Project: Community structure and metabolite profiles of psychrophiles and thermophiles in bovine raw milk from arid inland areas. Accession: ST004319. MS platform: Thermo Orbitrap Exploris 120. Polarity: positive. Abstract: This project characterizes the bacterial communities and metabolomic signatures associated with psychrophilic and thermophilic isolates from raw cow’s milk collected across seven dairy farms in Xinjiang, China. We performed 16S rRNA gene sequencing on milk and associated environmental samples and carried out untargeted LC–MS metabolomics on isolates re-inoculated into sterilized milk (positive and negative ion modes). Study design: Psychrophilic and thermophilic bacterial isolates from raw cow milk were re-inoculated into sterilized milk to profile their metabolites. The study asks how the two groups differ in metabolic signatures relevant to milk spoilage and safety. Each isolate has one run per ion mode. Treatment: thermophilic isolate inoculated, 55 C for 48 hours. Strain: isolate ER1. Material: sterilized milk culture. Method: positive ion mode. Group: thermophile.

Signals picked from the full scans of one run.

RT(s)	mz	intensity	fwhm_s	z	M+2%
397	700.645	2.5e5	4	-	-
397	269.724	1.8e5	3	-	-
397	163.039	1.7e5	9	-	-
397	761.222	1.7e5	2	-	-
397	897.686	1.4e5	4	-	-
397	122.096	1.3e5	5	-	-
397	271.227	1.3e5	3	-	-
397	255.232	1.1e5	3	-	-
397	273.167	2.2e5	2	-	-
397	747.608	1.6e5	3	-	-
398	388.212	5.0e5	4	1	-
398	421.232	3.6e5	3	-	-
398	468.389	2.0e5	2	-	-
398	761.586	1.9e5	3	-	-
398	152.995	1.5e5	4	-	-
398	235.206	3.4e5	11	-	-
398	850.623	3.0e5	4	-	-
398	718.536	2.8e5	2	-	-
398	274.274	2.8e5	2	-	-
398	682.487	2.7e5	5	-	-
398	132.102	2.5e5	78	-	-
398	526.431	2.1e5	6	-	-
398	508.581	2.1e5	6	-	-
398	182.190	1.9e5	9	-	-
398	810.598	1.5e5	1	-	-
398	399.251	4.3e5	2	-	-
398	398.350	3.4e5	3	-	-
398	163.112	2.5e5	3	-	-
398	736.542	2.0e5	4	-	-
398	701.510	1.9e5	2	-	-
398	541.120	1.7e5	9	-	-
398	484.383	1.5e5	3	-	-
398	302.269	1.5e5	2	-	-
399	396.420	4.5e5	3	-	-
399	877.599	3.6e5	4	-	-
399	181.148	3.5e5	3	-	-
399	241.884	1.9e5	6	-	-
399	370.332	1.7e5	3	-	-
399	359.241	1.3e5	4	-	-
399	298.274	2.2e5	2	-	-
399	372.347	4.5e5	3	-	-
399	420.730	2.2e5	9	-	-
399	543.100	1.9e5	4	-	-
399	259.894	1.3e5	4	-	-
400	815.699	5.2e5	62	-	-
400	258.243	4.2e5	7	-	-
400	207.665	3.0e5	4	-	-
400	313.235	2.7e5	3	-	-
400	399.348	2.1e5	3	-	-
400	573.488	1.9e5	3	-	-
400	280.163	1.8e5	15	-	-
400	813.564	1.7e5	4	-	-
400	851.413	3.8e5	3	-	-
400	101.063	3.4e5	3	-	-
400	784.585	3.4e5	8	-	-
400	671.464	2.9e5	8	-	-
400	706.495	2.7e5	9	-	-
400	537.535	2.4e5	2	-	-
400	546.488	2.1e5	13	-	-
400	782.564	1.9e5	2	-	-
400	174.140	1.3e5	3	-	-
400	595.157	1.6e5	3	-	-
400	125.071	1.3e5	2	-	-
401	538.143	2.6e5	5	-	-
401	347.128	2.1e5	3	-	-
401	240.187	2.0e5	2	-	-
401	429.372	2.0e5	3	-	-
401	125.084	1.9e5	5	-	-
401	687.203	1.4e5	2	-	-
401	887.388	4.5e5	3	-	-
401	101.062	3.8e5	1	-	-
401	479.269	3.2e5	4	-	-
401	347.314	2.8e5	5	-	-
401	482.405	2.2e5	8	-	-
401	114.091	2.4e5	11	-	-
402	502.344	5.1e5	3	-	-
402	594.158	3.1e5	9	-	-
402	182.962	1.6e5	10	-	-
402	601.519	2.4e5	6	-	-
402	130.050	2.3e5	2	-	-
402	261.131	2.2e5	10	-	-
402	384.347	3.7e5	16	-	-
402	132.102	3.3e5	7	-	-
402	551.298	2.3e5	3	-	-
402	903.561	2.2e5	1	-	-
403	889.758	3.7e5	6	-	-
403	523.116	2.4e5	7	-	-
403	172.956	2.1e5	5	-	-
403	131.533	3.3e5	4	-	-
403	399.348	3.0e5	4	-	-
403	396.371	2.9e5	5	-	-
403	409.383	2.6e5	7	-	-
403	389.112	2.5e5	1	-	-
403	683.640	3.8e5	5	-	-
403	413.378	3.0e5	30	-	-
403	297.083	2.8e5	3	-	-
403	371.102	2.7e5	3	-	-
403	293.284	2.5e5	4	-	-
403	316.321	2.2e5	3	-	-
403	687.201	2.5e5	3	-	-
403	181.148	2.0e5	4	-	-
403	201.164	1.7e5	3	-	-
404	850.422	4.0e5	4	-	-
404	894.724	3.7e5	7	-	-
404	400.718	3.0e5	2	-	-
404	297.242	2.4e5	3	-	-
404	744.553	1.9e5	27	-	-
404	552.506	1.8e5	5	-	-
404	163.991	2.2e5	5	-	-
404	420.730	2.5e5	2	-	-
405	101.062	4.1e5	5	-	-
405	520.139	3.3e5	7	-	-
405	552.432	3.2e5	5	-	-
405	593.276	2.5e5	5	-	-
405	810.598	2.3e5	2	-	-
405	801.684	3.3e5	14	-	-
405	224.128	2.9e5	2	-	-
405	273.167	2.4e5	2	-	-
405	101.071	2.9e5	13	-	-
405	526.431	2.8e5	4	-	-
405	443.335	2.5e5	5	-	-
405	130.533	2.5e5	6	-	-
405	182.962	2.2e5	2	-	-
405	423.274	2.0e5	3	-	-
406	675.493	4.9e5	16	-	-
406	298.274	3.7e5	5	-	-
406	729.571	3.6e5	5	-	-
406	845.689	3.3e5	5	-	-
406	274.274	2.9e5	2	-	-
406	207.018	2.3e5	6	-	-
406	340.393	2.1e5	4	-	-
406	235.180	3.3e5	8	-	-
406	190.050	3.0e5	2	-	-
406	136.021	2.1e5	2	-	-
406	330.300	5.3e5	3	-	-
406	152.007	4.3e5	2	-	-
406	431.351	3.4e5	7	-	-
406	420.087	3.4e5	3	-	-
407	728.566	5.0e5	10	-	-
407	280.264	4.8e5	3	-	-
407	682.487	4.8e5	8	-	-
407	359.069	4.0e5	3	-	-
407	261.980	3.9e5	4	-	-
407	235.206	3.7e5	3	-	-
407	671.463	3.7e5	3	-	-
407	537.535	3.4e5	4	-	-
407	688.491	2.8e5	15	-	-
407	578.522	2.7e5	5	-	-
407	217.070	5.5e5	7	-	-
407	699.495	5.1e5	8	-	-
407	877.600	4.1e5	7	-	-
407	111.522	3.0e5	5	-	-
407	851.615	4.4e5	1	-	-
407	813.565	4.3e5	10	-	-
407	248.148	4.3e5	5	-	-
407	303.006	4.1e5	4	-	-
407	727.400	3.0e5	3	-	-
407	903.561	2.9e5	2	-	-
407	170.096	2.8e5	6	-	-
408	327.382	4.7e5	5	-	-
408	876.589	4.0e5	9	-	-
408	453.334	3.7e5	3	-	-
408	787.604	3.6e5	14	-	-
408	603.889	3.2e5	2	-	-
408	536.464	3.2e5	3	-	-
408	721.476	2.9e5	6	-	-
408	217.897	2.7e5	6	-	-
408	131.974	2.5e5	2	-	-
408	171.149	4.6e5	18	-	-
408	125.071	3.7e5	4	-	-
408	608.446	2.8e5	5	-	-
408	111.520	3.9e5	2	-	-
408	409.383	2.9e5	4	-	-
409	700.645	3.8e5	4	-	-
409	424.451	2.1e5	2	-	-
409	340.358	4.1e5	14	-	-
409	931.557	3.9e5	4	-	-
409	339.209	3.3e5	1	-	-
409	118.528	3.2e5	7	-	-
409	880.747	3.1e5	8	-	-
410	656.618	3.3e5	5	-	-
410	426.467	4.8e5	12	-	-
410	235.169	4.0e5	3	-	-
410	854.732	3.5e5	15	-	-
410	889.756	2.9e5	3	-	-
410	396.370	2.8e5	3	-	-
410	316.321	2.4e5	3	-	-
410	130.050	2.4e5	2	-	-
410	186.981	2.0e5	2	-	-
410	484.825	4.1e5	10	-	-
410	272.151	3.4e5	14	-	-
410	153.077	3.2e5	7	-	-
410	541.120	2.6e5	5	-	-
410	716.522	4.7e5	19	-	-
410	683.640	4.4e5	12	-	-
410	384.347	3.8e5	9	-	-
410	537.616	2.9e5	14	-	-
410	195.123	2.9e5	3	-	-
411	879.745	4.7e5	19	-	-
411	718.536	3.5e5	3	-	-
411	241.884	1.9e5	2	-	-
411	285.170	4.6e5	3	-	-
411	172.115	3.8e5	5	-	-
411	608.287	3.2e5	3	-	-
411	685.652	2.9e5	3	-	-
411	687.201	2.6e5	6	-	-
411	355.070	2.3e5	2	-	-
411	283.263	3.5e5	4	-	-
411	354.409	2.9e5	3	-	-
412	844.686	5.3e5	6	1	-
412	130.533	4.2e5	6	-	-
412	857.555	3.6e5	5	-	-
412	431.352	2.9e5	3	-	-
412	620.707	2.6e5	3	-	-
412	170.097	2.8e5	2	-	-
412	706.496	4.9e5	4	-	-
412	713.517	3.6e5	3	-	-
412	125.071	2.6e5	5	-	-
412	856.547	4.6e5	7	-	-
412	410.472	4.0e5	6	-	-
412	132.102	3.6e5	6	-	-
412	850.423	3.5e5	4	-	-
412	125.084	2.4e5	4	-	-
412	578.523	2.3e5	2	-	-
412	131.974	2.1e5	3	-	-
413	400.217	5.1e5	19	-	-
413	847.016	3.5e5	5	-	-
413	136.021	2.4e5	3	-	-
413	760.581	3.9e5	18	-	-
413	852.405	4.9e5	4	-	-
413	539.447	2.8e5	3	-	-
414	273.262	5.2e5	9	-	-
414	852.012	4.1e5	4	-	-
414	152.995	3.0e5	14	-	-
414	163.991	3.7e5	15	-	-
414	538.163	5.3e5	7	-	-
414	226.159	4.2e5	2	-	-
414	172.133	4.2e5	2	-	-
414	572.453	3.9e5	5	-	-
414	897.685	3.2e5	11	-	-
414	470.428	2.7e5	6	-	-
414	153.091	2.6e5	2	-	-
414	537.536	2.4e5	3	-	-
414	876.589	4.2e5	8	-	-
414	648.737	2.9e5	4	-	-
415	170.118	4.8e5	3	-	-
415	880.749	3.1e5	2	-	-
415	595.158	2.5e5	2	-	-
415	420.730	4.3e5	12	-	-
415	894.723	4.2e5	14	-	-
415	847.219	2.9e5	3	-	-
415	131.974	2.9e5	2	-	-
416	111.520	2.6e5	6	-	-
416	409.383	2.4e5	4	-	-
417	299.258	4.0e5	4	-	-
417	536.410	3.7e5	10	-	-
417	396.456	4.8e5	8	-	-
417	675.495	3.9e5	2	-	-
417	850.622	3.5e5	3	-	-
417	132.102	3.4e5	6	-	-
417	288.290	2.9e5	7	-	-
417	784.581	2.8e5	2	-	-
418	540.448	3.3e5	3	-	-
418	671.463	3.2e5	3	-	-
418	125.071	2.9e5	3	-	-
418	384.347	2.8e5	3	-	-
418	415.357	3.4e5	7	-	-
418	608.287	2.9e5	3	-	-
418	759.572	4.1e5	3	-	-
418	131.533	4.0e5	13	-	-
418	137.987	2.6e5	2	-	-
419	639.408	3.7e5	2	-	-
419	205.017	5.3e5	20	-	-
419	101.062	4.8e5	3	-	-
419	118.528	4.2e5	4	-	-
419	595.381	3.4e5	4	-	-
419	465.314	3.0e5	3	-	-
419	650.499	2.8e5	3	-	-
419	333.152	2.3e5	3	-	-
420	376.321	4.5e5	6	-	-
420	152.995	3.5e5	3	-	-
420	856.549	3.3e5	4	-	-
420	188.128	4.3e5	1	-	-
420	165.113	4.3e5	25	-	-
420	139.988	3.9e5	22	-	-
420	675.492	2.4e5	2	-	-
420	441.393	5.1e5	3	-	-
420	537.616	2.9e5	8	-	-
421	876.589	5.1e5	13	-	-
421	195.088	4.7e5	5	-	-
421	429.373	3.5e5	3	-	-
421	526.431	3.0e5	4	-	-
421	360.978	5.1e5	3	-	-
421	851.211	4.7e5	4	-	-
421	813.565	3.8e5	5	-	-
421	213.164	3.7e5	4	-	-
421	539.448	3.4e5	7	-	-
421	441.373	3.3e5	10	-	-
421	828.553	3.1e5	2	-	-
421	103.956	2.5e5	3	-	-
422	503.158	5.3e5	3	-	-
422	493.202	4.7e5	3	-	-
422	370.295	4.3e5	2	-	-
422	687.441	4.2e5	9	-	-
422	129.018	4.1e5	2	-	-
422	270.106	3.9e5	4	-	-
422	235.180	3.8e5	3	-	-
422	583.442	3.3e5	5	-	-
422	269.138	3.2e5	2	-	-
422	869.505	4.2e5	5	-	-
422	213.076	4.2e5	3	-	-
422	261.131	3.5e5	4	-	-
422	815.700	2.9e5	3	-	-
422	414.322	4.0e5	1	-	-
422	682.487	4.9e5	6	-	-
422	428.223	3.6e5	3	-	-
422	444.375	3.4e5	11	-	-
422	217.897	2.9e5	11	-	-
423	398.233	3.4e5	3	-	-
423	399.272	3.9e5	5	-	-
423	340.358	3.8e5	2	-	-
423	786.601	3.7e5	3	-	-
423	181.148	3.5e5	5	-	-
423	111.522	3.4e5	4	-	-
423	675.493	3.5e5	1	-	-
424	871.746	5.3e5	7	-	-
424	683.640	4.6e5	13	-	-
424	707.499	4.6e5	3	-	-
424	482.369	4.5e5	5	-	-
424	101.071	4.1e5	16	-	-
424	384.347	3.7e5	3	-	-
424	931.558	3.6e5	3	-	-
425	851.817	4.5e5	7	-	-
425	290.622	4.6e5	2	-	-
425	394.317	3.4e5	2	-	-
425	594.158	3.1e5	7	-	-
425	381.352	4.8e5	8	-	-
425	308.258	3.5e5	2	-	-
425	813.565	3.1e5	2	-	-
425	101.955	2.5e5	3	-	-
426	570.421	3.7e5	2	-	-
426	299.314	3.4e5	4	-	-
426	443.335	3.1e5	5	-	-
426	101.062	5.5e5	5	-	-
426	526.395	5.0e5	6	-	-
426	539.448	4.9e5	3	-	-
426	700.645	3.1e5	3	-	-
426	854.731	4.6e5	11	-	-
426	438.342	4.2e5	5	-	-
426	397.346	3.9e5	4	-	-
426	889.757	3.8e5	8	-	-
426	877.598	3.6e5	2	-	-
426	537.166	3.4e5	3	-	-
426	221.890	2.0e5	2	-	-
427	595.473	4.1e5	8	-	-
427	338.332	2.7e5	3	-	-
427	200.201	5.3e5	3	-	-
427	813.684	4.2e5	4	-	-
427	125.071	3.5e5	5	-	-
427	118.528	3.6e5	3	-	-
428	732.546	4.9e5	4	-	-
428	235.181	2.4e5	2	-	-
428	880.748	3.6e5	5	-	-
428	594.158	3.0e5	3	-	-
428	411.363	2.5e5	2	-	-
429	395.367	4.9e5	3	-	-
429	109.521	4.1e5	2	-	-
429	536.410	4.1e5	2	-	-
429	124.090	3.6e5	2	-	-
429	444.374	3.1e5	2	-	-
429	848.012	4.4e5	3	-	-
430	877.597	3.1e5	2	-	-
430	857.554	3.5e5	1	-	-
430	848.408	5.3e5	2	-	-
430	851.213	5.0e5	4	-	-
431	609.449	3.8e5	4	-	-
431	931.557	3.6e5	3	-	-
431	228.232	3.4e5	2	-	-
431	852.807	2.8e5	3	-	-
431	111.522	3.3e5	3	-	-
431	682.487	2.7e5	2	-	-
431	201.164	2.6e5	3	-	-
432	536.410	4.4e5	1	-	-
432	608.287	3.3e5	10	-	-
432	487.324	3.2e5	2	-	-
432	217.897	2.7e5	6	-	-
432	400.217	4.8e5	5	-	-
432	121.966	4.7e5	18	-	-
432	397.383	2.7e5	2	-	-
432	570.458	2.5e5	3	-	-
432	368.425	4.1e5	7	-	-
432	139.988	4.0e5	9	-	-
433	522.597	3.2e5	4	-	-
433	111.117	5.1e5	3	-	-
433	235.180	4.0e5	2	-	-
433	856.549	3.7e5	2	-	-
433	889.756	3.7e5	5	-	-
433	537.616	3.5e5	4	-	-
433	304.647	2.8e5	2	-	-
433	261.131	2.7e5	3	-	-
